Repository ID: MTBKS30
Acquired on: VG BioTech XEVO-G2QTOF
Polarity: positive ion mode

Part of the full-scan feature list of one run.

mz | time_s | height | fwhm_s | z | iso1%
1060.352 | 465 | 2.1e2 | 7 | - | -
511.143 | 465 | 1.7e2 | 7 | - | -
94.045 | 465 | 1.7e2 | 7 | - | -
594.192 | 465 | 1.3e2 | 6 | - | -
529.240 | 465 | 1.3e2 | 7 | - | -
190.956 | 465 | 1.2e2 | 9 | - | -
181.157 | 465 | 1.2e2 | 6 | - | -
346.599 | 466 | 1.9e2 | 6 | - | -
594.208 | 466 | 1.5e2 | 6 | - | -
148.058 | 467 | 1.4e2 | 7 | - | -
346.096 | 467 | 1.4e2 | 7 | - | -
199.167 | 467 | 1.8e2 | 5 | - | -
514.217 | 467 | 1.4e2 | 2 | - | -
281.248 | 468 | 2.0e2 | 3 | - | -
142.119 | 468 | 2.2e2 | 2 | - | -
186.983 | 468 | 1.6e2 | 4 | - | -
141.981 | 468 | 1.5e2 | 4 | - | -
113.017 | 469 | 1.6e2 | 3 | - | -
1000.312 | 469 | 1.2e2 | 5 | - | -
269.209 | 469 | 2.6e2 | 4 | - | -
224.161 | 469 | 1.7e2 | 3 | - | -
156.991 | 469 | 2.1e2 | 3 | - | -
179.145 | 469 | 1.3e2 | 2 | - | -
184.986 | 470 | 3.8e2 | 9 | - | -
513.195 | 470 | 2.9e2 | 2 | - | -
648.223 | 470 | 1.3e2 | 2 | - | -
281.243 | 470 | 1.3e2 | 1 | - | -
251.198 | 470 | 2.0e2 | 7 | - | -
139.989 | 470 | 2.6e2 | 12 | - | -
449.113 | 470 | 2.0e2 | 7 | - | -
197.152 | 470 | 1.8e2 | 4 | - | -
148.062 | 470 | 1.8e2 | 2 | - | -
188.956 | 470 | 1.4e2 | 9 | - | -
293.209 | 471 | 1.6e2 | 2 | - | -
251.141 | 471 | 3.7e2 | 8 | - | -
158.961 | 471 | 3.4e2 | 11 | - | -
213.182 | 471 | 1.2e2 | 5 | - | -
130.966 | 472 | 1.4e2 | 4 | - | -
94.043 | 472 | 1.3e2 | 5 | - | -
648.214 | 472 | 1.6e2 | 9 | - | -
131.533 | 472 | 1.5e2 | 6 | - | -
149.931 | 472 | 1.3e2 | 3 | - | -
112.518 | 473 | 1.9e2 | 3 | - | -
223.985 | 473 | 1.6e2 | 3 | - | -
147.930 | 474 | 2.3e2 | 4 | - | -
143.038 | 474 | 1.5e2 | 11 | - | -
158.002 | 474 | 4.8e2 | 19 | - | -
141.983 | 474 | 1.3e2 | 6 | - | -
110.024 | 474 | 1.1e2 | 2 | - | -
224.158 | 475 | 2.6e2 | 1 | - | -
142.125 | 475 | 1.7e2 | 6 | - | -
142.120 | 475 | 1.9e2 | 5 | - | -
153.128 | 475 | 1.9e2 | 2 | - | -
227.199 | 475 | 1.3e2 | 2 | - | -
188.960 | 475 | 1.2e2 | 6 | - | -
251.135 | 475 | 3.8e2 | 1 | - | -
186.979 | 475 | 2.7e2 | 2 | - | -
999.797 | 475 | 1.6e2 | 1 | - | -
265.159 | 475 | 1.1e2 | 1 | - | -
130.008 | 476 | 2.8e2 | 10 | - | -
281.247 | 476 | 2.0e2 | 3 | - | -
195.992 | 476 | 1.7e2 | 1 | - | -
112.520 | 476 | 2.9e2 | 1 | - | -
171.148 | 476 | 1.4e2 | 1 | - | -
182.964 | 476 | 1.2e2 | 2 | - | -
223.988 | 476 | 1.2e2 | 2 | - | -
111.520 | 476 | 3.1e2 | 7 | - | -
185.153 | 476 | 1.2e2 | 2 | - | -
110.019 | 476 | 1.8e2 | 6 | - | -
149.931 | 476 | 1.4e2 | 2 | - | -
467.241 | 476 | 1.2e2 | 6 | - | -
130.048 | 477 | 2.4e2 | 2 | - | -
251.131 | 477 | 1.8e2 | 1 | - | -
999.826 | 477 | 1.2e2 | 1 | - | -
171.143 | 477 | 1.6e2 | 1 | - | -
163.033 | 477 | 1.5e2 | 3 | - | -
186.956 | 477 | 1.1e2 | 6 | - | -
269.214 | 477 | 1.5e2 | 2 | - | -
449.104 | 477 | 2.0e2 | 4 | - | -
199.166 | 477 | 1.3e2 | 4 | - | -
190.956 | 478 | 2.1e2 | 2 | - | -
147.932 | 478 | 1.8e2 | 2 | - | -
158.962 | 478 | 3.6e2 | 2 | - | -
111.523 | 478 | 3.4e2 | 2 | - | -
184.984 | 478 | 4.1e2 | 5 | - | -
213.182 | 478 | 2.0e2 | 2 | - | -
149.929 | 478 | 1.5e2 | 3 | - | -
116.069 | 478 | 1.4e2 | 1 | - | -
297.238 | 478 | 1.3e2 | 3 | - | -
147.928 | 479 | 1.4e2 | 1 | - | -
182.987 | 479 | 1.2e2 | 3 | - | -
156.988 | 479 | 1.6e2 | 4 | - | -
158.965 | 479 | 1.9e2 | 1 | - | -
94.045 | 479 | 1.5e2 | 5 | - | -
648.211 | 479 | 1.5e2 | 3 | - | -
139.987 | 480 | 3.9e2 | 1 | - | -
512.200 | 480 | 1.5e2 | 2 | - | -
147.934 | 480 | 1.5e2 | 2 | - | -
191.144 | 480 | 1.2e2 | 3 | - | -
112.519 | 480 | 2.4e2 | 2 | - | -
130.047 | 480 | 1.8e2 | 3 | - | -
511.208 | 480 | 1.7e2 | 1 | - | -
224.164 | 480 | 2.5e2 | 5 | - | -
102.033 | 480 | 1.4e2 | 1 | - | -
227.197 | 480 | 1.3e2 | 1 | - | -
381.077 | 480 | 1.2e2 | 2 | - | -
153.123 | 480 | 1.2e2 | 6 | - | -
131.535 | 481 | 1.2e2 | 4 | - | -
449.112 | 481 | 2.9e2 | 2 | - | -
186.983 | 481 | 2.6e2 | 4 | - | -
279.232 | 481 | 1.8e2 | 6 | - | -
251.204 | 481 | 1.4e2 | 3 | - | -
169.975 | 481 | 1.4e2 | 4 | - | -
281.248 | 481 | 3.6e2 | 3 | - | -
110.022 | 481 | 2.0e2 | 2 | - | -
355.106 | 481 | 1.1e2 | 1 | - | -
169.978 | 482 | 1.6e2 | 1 | - | -
110.019 | 482 | 2.8e2 | 5 | - | -
171.141 | 482 | 1.8e2 | 3 | - | -
113.015 | 482 | 1.7e2 | 6 | - | -
130.964 | 482 | 2.2e2 | 4 | - | -
199.168 | 482 | 1.2e2 | 3 | - | -
293.208 | 482 | 1.4e2 | 3 | - | -
223.986 | 484 | 2.2e2 | 5 | - | -
91.503 | 484 | 2.0e2 | 3 | - | -
188.956 | 484 | 1.8e2 | 6 | - | -
140.995 | 484 | 1.5e2 | 3 | - | -
190.959 | 484 | 1.4e2 | 4 | - | -
469.264 | 484 | 1.1e2 | 4 | - | -
295.227 | 484 | 2.1e2 | 5 | - | -
186.983 | 484 | 1.8e2 | 4 | - | -
130.011 | 484 | 1.5e2 | 3 | - | -
297.241 | 484 | 1.3e2 | 5 | - | -
181.154 | 484 | 1.2e2 | 2 | - | -
158.961 | 485 | 3.9e2 | 3 | - | -
90.505 | 485 | 3.0e2 | 5 | - | -
190.955 | 485 | 1.9e2 | 3 | - | -
130.007 | 485 | 2.4e2 | 7 | - | -
156.990 | 485 | 1.4e2 | 3 | - | -
431.215 | 486 | 4.5e2 | 2 | - | -
142.121 | 486 | 3.0e2 | 4 | - | -
141.983 | 486 | 2.0e2 | 2 | - | -
279.229 | 486 | 1.9e2 | 2 | - | -
129.128 | 486 | 3.5e2 | 2 | - | -
139.986 | 486 | 2.6e2 | 5 | - | -
153.125 | 486 | 1.7e2 | 2 | - | -
355.103 | 486 | 1.5e2 | 2 | - | -
547.204 | 486 | 4.0e2 | 3 | 1 | 31
184.080 | 486 | 2.9e2 | 3 | - | -
554.300 | 486 | 1.8e2 | 4 | 1 | 58
251.194 | 486 | 1.3e2 | 2 | - | -
554.313 | 487 | 2.6e2 | 5 | - | -
143.958 | 487 | 1.4e2 | 1 | - | -
140.995 | 487 | 2.1e2 | 2 | - | -
149.133 | 487 | 1.5e2 | 3 | - | -
554.323 | 487 | 1.5e2 | 3 | - | -
147.929 | 488 | 1.5e2 | 2 | - | -
224.161 | 488 | 3.1e2 | 3 | - | -
156.989 | 488 | 1.9e2 | 4 | - | -
295.222 | 488 | 1.4e2 | 4 | - | -
251.199 | 488 | 1.1e2 | 3 | - | -
169.975 | 488 | 1.3e2 | 2 | - | -
251.136 | 488 | 4.8e2 | 1 | - | -
111.116 | 488 | 1.6e2 | 5 | - | -
165.984 | 488 | 1.4e2 | 5 | - | -
184.982 | 489 | 3.0e2 | 2 | - | -
113.101 | 489 | 1.1e2 | 2 | - | -
648.205 | 489 | 1.7e2 | 2 | - | -
548.214 | 489 | 1.2e2 | 2 | - | -
148.057 | 489 | 1.9e2 | 1 | - | -
186.981 | 489 | 1.2e2 | 2 | - | -
223.989 | 489 | 1.6e2 | 1 | - | -
163.041 | 490 | 3.7e2 | 2 | - | -
111.521 | 490 | 2.9e2 | 2 | - | -
113.016 | 490 | 2.4e2 | 7 | - | -
281.245 | 490 | 2.5e2 | 5 | - | -
188.958 | 490 | 1.7e2 | 3 | - | -
131.532 | 490 | 1.2e2 | 3 | - | -
184.985 | 491 | 5.2e2 | 16 | - | -
224.164 | 491 | 2.8e2 | 5 | - | -
279.232 | 491 | 1.8e2 | 2 | - | -
163.037 | 491 | 4.7e2 | 2 | - | -
90.505 | 491 | 3.3e2 | 8 | - | -
325.234 | 491 | 1.9e2 | 1 | - | -
387.197 | 491 | 1.9e2 | 5 | - | -
183.084 | 491 | 1.4e2 | 2 | - | -
128.947 | 491 | 1.3e2 | 1 | - | -
130.047 | 492 | 1.8e2 | 1 | - | -
431.233 | 492 | 1.2e2 | 2 | - | -
175.148 | 492 | 1.1e2 | 4 | - | -
224.161 | 492 | 2.9e2 | 3 | - | -
335.253 | 492 | 3.5e2 | 3 | - | -
265.148 | 492 | 1.5e2 | 2 | - | -
449.107 | 494 | 2.8e2 | 5 | - | -
102.036 | 494 | 1.7e2 | 3 | - | -
190.957 | 494 | 1.5e2 | 2 | - | -
111.517 | 494 | 1.3e2 | 5 | - | -
116.071 | 495 | 1.2e2 | 3 | - | -
511.193 | 495 | 1.2e2 | 4 | - | -
143.039 | 495 | 1.2e2 | 1 | - | -
110.019 | 495 | 2.6e2 | 2 | - | -
415.208 | 495 | 2.4e2 | 2 | - | -
258.282 | 495 | 1.4e2 | 1 | - | -
94.044 | 495 | 1.2e2 | 4 | - | -
281.251 | 495 | 2.2e2 | 2 | - | -
295.228 | 495 | 2.0e2 | 1 | - | -
148.056 | 495 | 1.6e2 | 1 | - | -
90.511 | 495 | 1.4e2 | 3 | - | -
224.164 | 495 | 4.1e2 | 4 | - | -
156.990 | 495 | 1.7e2 | 4 | - | -
223.985 | 495 | 1.3e2 | 2 | - | -
151.035 | 495 | 1.3e2 | 5 | - | -
602.274 | 496 | 2.1e2 | 2 | - | -
239.201 | 496 | 1.8e2 | 1 | - | -
297.234 | 496 | 1.6e2 | 1 | - | -
602.286 | 496 | 1.5e2 | 2 | - | -
89.507 | 496 | 1.3e2 | 2 | - | -
186.982 | 496 | 2.1e2 | 5 | - | -
265.153 | 496 | 2.5e2 | 2 | - | -
227.200 | 496 | 1.5e2 | 1 | - | -
199.172 | 496 | 1.5e2 | 2 | - | -
447.245 | 496 | 1.2e2 | 4 | - | -
281.246 | 497 | 2.8e2 | 3 | - | -
91.503 | 497 | 2.1e2 | 1 | - | -
158.001 | 497 | 3.7e2 | 5 | - | -
169.085 | 497 | 1.3e2 | 2 | - | -
297.241 | 497 | 1.8e2 | 2 | - | -
164.041 | 497 | 1.3e2 | 2 | - | -
113.016 | 498 | 2.2e2 | 2 | - | -
153.126 | 498 | 1.7e2 | 11 | - | -
251.137 | 498 | 4.1e2 | 3 | - | -
279.232 | 498 | 3.0e2 | 2 | - | -
449.105 | 498 | 2.6e2 | 3 | 1 | 40
188.957 | 498 | 2.2e2 | 2 | - | -
336.262 | 499 | 2.5e2 | 2 | - | -
128.109 | 499 | 1.6e2 | 2 | - | -
199.168 | 499 | 2.7e2 | 2 | - | -
209.154 | 499 | 1.2e2 | 3 | - | -
295.231 | 499 | 2.1e2 | 6 | - | -
169.974 | 499 | 1.2e2 | 2 | - | -
143.040 | 499 | 1.1e2 | 1 | - | -
297.246 | 499 | 1.3e2 | 3 | - | -
223.992 | 499 | 1.3e2 | 3 | - | -
139.987 | 500 | 5.0e2 | 3 | - | -
186.984 | 500 | 2.0e2 | 2 | - | -
261.224 | 500 | 1.7e2 | 2 | - | -
140.995 | 500 | 1.5e2 | 3 | - | -
148.060 | 500 | 1.8e2 | 10 | - | -
149.932 | 500 | 1.7e2 | 2 | - | -
158.005 | 500 | 3.3e2 | 3 | - | -
111.117 | 501 | 2.3e2 | 4 | - | -
110.019 | 501 | 1.6e2 | 5 | - | -
182.961 | 501 | 1.6e2 | 3 | - | -
90.509 | 501 | 2.4e2 | 5 | - | -
213.185 | 501 | 2.2e2 | 1 | - | -
153.129 | 501 | 1.6e2 | 3 | - | -
121.065 | 501 | 1.5e2 | 1 | - | -
113.016 | 501 | 2.4e2 | 6 | - | -
199.165 | 501 | 2.1e2 | 4 | - | -
449.102 | 502 | 2.0e2 | 2 | - | -
335.200 | 502 | 1.9e2 | 2 | - | -
186.953 | 502 | 1.5e2 | 4 | - | -
309.210 | 502 | 1.3e2 | 2 | - | -
648.219 | 502 | 1.3e2 | 2 | - | -
156.990 | 502 | 2.6e2 | 2 | - | -
199.171 | 502 | 2.3e2 | 2 | - | -
131.533 | 502 | 1.5e2 | 2 | - | -
184.985 | 502 | 5.3e2 | 9 | - | -
163.040 | 502 | 3.1e2 | 3 | - | -
497.313 | 502 | 2.4e2 | 5 | - | -
223.987 | 502 | 1.7e2 | 5 | - | -
195.991 | 502 | 1.6e2 | 4 | - | -
140.998 | 502 | 1.3e2 | 5 | - | -
293.213 | 502 | 1.2e2 | 4 | - | -
130.008 | 503 | 2.2e2 | 7 | - | -
243.209 | 503 | 1.2e2 | 4 | - | -
121.102 | 503 | 1.2e2 | 3 | - | -
261.217 | 504 | 2.8e2 | 5 | - | -
224.163 | 504 | 2.6e2 | 4 | - | -
715.341 | 504 | 2.0e2 | 5 | 1 | 48
447.258 | 504 | 1.8e2 | 4 | - | -
350.178 | 504 | 1.4e2 | 3 | 2 | 68
368.149 | 505 | 2.5e2 | 3 | - | -
195.995 | 505 | 1.5e2 | 4 | - | -
279.233 | 505 | 3.2e2 | 6 | - | -
158.960 | 505 | 2.8e2 | 6 | - | -
337.268 | 505 | 1.9e2 | 3 | - | -
110.022 | 505 | 1.8e2 | 2 | - | -
367.154 | 505 | 1.5e2 | 3 | - | -
367.143 | 505 | 1.5e2 | 1 | - | -
141.983 | 506 | 2.1e2 | 5 | - | -
199.030 | 506 | 1.3e2 | 2 | - | -
128.951 | 506 | 1.2e2 | 2 | - | -
112.518 | 506 | 2.5e2 | 1 | - | -
151.039 | 506 | 2.2e2 | 2 | - | -
131.530 | 506 | 1.8e2 | 2 | - | -
367.653 | 506 | 1.6e2 | 1 | - | -
182.960 | 506 | 1.5e2 | 2 | - | -
223.982 | 506 | 1.3e2 | 2 | - | -
163.040 | 506 | 3.6e2 | 2 | - | -
336.251 | 506 | 1.4e2 | 5 | - | -
91.503 | 506 | 2.0e2 | 6 | - | -
153.126 | 506 | 1.9e2 | 4 | - | -
190.956 | 506 | 1.8e2 | 3 | - | -
447.251 | 506 | 1.5e2 | 5 | - | -
111.519 | 507 | 3.3e2 | 7 | - | -
158.005 | 507 | 2.6e2 | 1 | - | -
130.049 | 507 | 3.0e2 | 4 | - | -
261.224 | 507 | 2.0e2 | 1 | - | -
151.036 | 507 | 1.6e2 | 2 | - | -
648.224 | 507 | 1.3e2 | 4 | - | -
309.209 | 507 | 1.2e2 | 2 | - | -
131.533 | 507 | 1.8e2 | 1 | - | -
90.505 | 508 | 4.4e2 | 5 | - | -
94.044 | 508 | 2.0e2 | 3 | - | -
147.932 | 508 | 1.7e2 | 3 | - | -
142.122 | 508 | 2.2e2 | 5 | - | -
158.001 | 508 | 4.9e2 | 1 | - | -
130.009 | 508 | 2.0e2 | 2 | - | -
280.234 | 508 | 1.4e2 | 2 | - | -
279.236 | 509 | 2.6e2 | 2 | - | -
195.993 | 509 | 1.6e2 | 3 | - | -
353.274 | 509 | 1.7e2 | 2 | - | -
295.221 | 509 | 1.3e2 | 3 | - | -
184.986 | 509 | 4.5e2 | 6 | - | -
224.165 | 509 | 3.2e2 | 7 | - | -
476.279 | 509 | 2.7e2 | 2 | - | -
139.984 | 509 | 2.0e2 | 2 | - | -
188.957 | 509 | 1.2e2 | 2 | - | -
130.005 | 509 | 1.9e2 | 4 | - | -
158.964 | 509 | 1.9e2 | 1 | - | -
335.197 | 510 | 2.2e2 | 1 | - | -
265.155 | 510 | 1.5e2 | 2 | - | -
297.244 | 510 | 2.9e2 | 3 | - | -
336.263 | 510 | 2.4e2 | 3 | - | -
337.276 | 510 | 2.4e2 | 2 | - | -
449.114 | 510 | 1.5e2 | 3 | - | -
295.228 | 510 | 1.4e2 | 3 | - | -
102.033 | 510 | 1.3e2 | 2 | - | -
149.932 | 510 | 2.8e2 | 1 | - | -
153.131 | 510 | 1.9e2 | 1 | - | -
113.019 | 510 | 1.4e2 | 2 | - | -
355.104 | 510 | 1.6e2 | 2 | - | -
447.253 | 511 | 1.7e2 | 1 | - | -
281.240 | 511 | 1.5e2 | 1 | - | -
128.952 | 511 | 1.4e2 | 1 | - | -
648.215 | 511 | 1.2e2 | 2 | - | -
227.198 | 511 | 2.3e2 | 2 | - | -
281.250 | 511 | 2.3e2 | 5 | - | -
148.060 | 511 | 1.6e2 | 4 | - | -
519.323 | 511 | 2.7e2 | 3 | - | -
181.121 | 511 | 1.4e2 | 4 | - | -
157.996 | 511 | 1.1e2 | 2 | - | -
182.960 | 511 | 1.5e2 | 4 | - | -
223.990 | 512 | 1.5e2 | 4 | - | -
121.067 | 512 | 1.1e2 | 2 | - | -
110.019 | 512 | 3.0e2 | 2 | - | -
297.238 | 512 | 2.1e2 | 1 | - | -
147.930 | 512 | 1.8e2 | 2 | - | -
213.186 | 512 | 1.3e2 | 5 | - | -
227.203 | 512 | 1.3e2 | 4 | - | -
336.253 | 512 | 1.9e2 | 3 | - | -
335.198 | 512 | 1.7e2 | 4 | - | -
213.151 | 512 | 1.7e2 | 3 | - | -
519.330 | 513 | 2.3e2 | 5 | - | -
337.265 | 513 | 1.9e2 | 1 | - | -
223.986 | 513 | 1.3e2 | 4 | - | -
142.121 | 513 | 3.2e2 | 3 | - | -
113.016 | 513 | 2.8e2 | 3 | - | -
184.982 | 515 | 3.5e2 | 2 | - | -
139.986 | 515 | 3.2e2 | 5 | - | -
188.954 | 515 | 2.1e2 | 2 | - | -
336.259 | 515 | 1.8e2 | 3 | - | -
224.168 | 515 | 3.2e2 | 1 | - | -
281.244 | 515 | 2.5e2 | 2 | - | -
139.991 | 515 | 2.1e2 | 3 | - | -
353.273 | 515 | 1.5e2 | 3 | - | -
648.202 | 516 | 1.2e2 | 4 | - | -
279.232 | 516 | 4.0e2 | 5 | - | -
251.138 | 516 | 4.2e2 | 5 | - | -
131.533 | 516 | 2.3e2 | 1 | - | -
335.191 | 516 | 1.4e2 | 1 | - | -
171.149 | 516 | 1.3e2 | 4 | - | -
91.505 | 517 | 1.8e2 | 3 | - | -
261.218 | 517 | 1.6e2 | 2 | - | -
158.961 | 517 | 3.2e2 | 8 | - | -
447.247 | 517 | 1.5e2 | 3 | - | -
195.994 | 517 | 1.3e2 | 3 | - | -
148.064 | 517 | 1.1e2 | 2 | - | -
190.957 | 517 | 1.9e2 | 2 | - | -
156.992 | 517 | 1.8e2 | 3 | - | -
186.984 | 517 | 2.2e2 | 1 | 1 | 21
297.237 | 517 | 1.8e2 | 2 | - | -
188.957 | 517 | 1.4e2 | 1 | - | -
429.238 | 517 | 1.2e2 | 2 | - | -
224.161 | 517 | 3.3e2 | 3 | - | -
449.106 | 517 | 2.3e2 | 4 | - | -
337.282 | 517 | 1.3e2 | 1 | - | -
512.301 | 518 | 1.7e2 | 2 | - | -
112.516 | 518 | 1.3e2 | 2 | - | -
